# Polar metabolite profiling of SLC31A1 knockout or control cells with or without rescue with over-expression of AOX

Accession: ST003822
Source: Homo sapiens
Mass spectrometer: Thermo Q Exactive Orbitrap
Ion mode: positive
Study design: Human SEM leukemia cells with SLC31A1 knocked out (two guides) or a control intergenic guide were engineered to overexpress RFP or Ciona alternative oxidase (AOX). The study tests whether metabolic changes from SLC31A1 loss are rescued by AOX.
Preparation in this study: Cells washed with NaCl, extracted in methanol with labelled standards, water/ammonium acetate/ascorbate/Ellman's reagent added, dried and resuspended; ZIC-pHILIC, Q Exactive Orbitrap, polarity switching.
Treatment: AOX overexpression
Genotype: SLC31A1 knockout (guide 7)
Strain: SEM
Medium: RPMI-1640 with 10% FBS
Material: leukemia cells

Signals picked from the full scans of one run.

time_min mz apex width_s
2.20 224.029 1.0e5 23
2.20 220.108 1.0e5 76
2.20 327.200 8.8e4 21
2.23 283.175 2.2e5 24
2.23 309.126 2.1e5 30
2.23 247.119 1.2e5 30
2.23 343.294 7.7e4 27
2.23 240.143 7.0e4 43
2.23 260.134 5.7e4 12
2.23 758.593 5.7e4 11
2.25 445.051 3.8e5 18
2.25 193.061 2.6e5 41
2.25 231.124 2.5e5 27
2.25 232.108 2.4e5 67
2.25 427.094 1.6e5 18
2.25 517.121 8.6e4 18
2.25 787.658 8.2e4 32
2.25 223.140 7.2e4 12
2.25 302.195 7.1e4 18
2.25 156.081 6.5e4 20
2.25 270.170 5.3e4 24
2.28 528.180 2.0e5 18
2.28 198.149 1.8e5 40
2.28 365.007 1.3e5 18
2.28 174.149 1.1e5 54
2.28 367.004 1.0e5 21
2.28 216.159 7.7e4 23
2.28 315.010 5.8e4 8
2.28 250.108 5.8e4 14
2.28 251.141 5.7e4 12
2.28 158.117 5.0e4 17
2.30 283.030 1.9e5 28
2.30 369.037 1.7e5 16
2.30 409.029 1.5e5 24
2.30 338.097 1.4e5 36
2.30 439.026 1.2e5 21
2.30 461.009 1.2e5 33
2.30 818.635 8.7e4 13
2.30 250.131 8.3e4 17
2.30 353.115 8.1e4 15
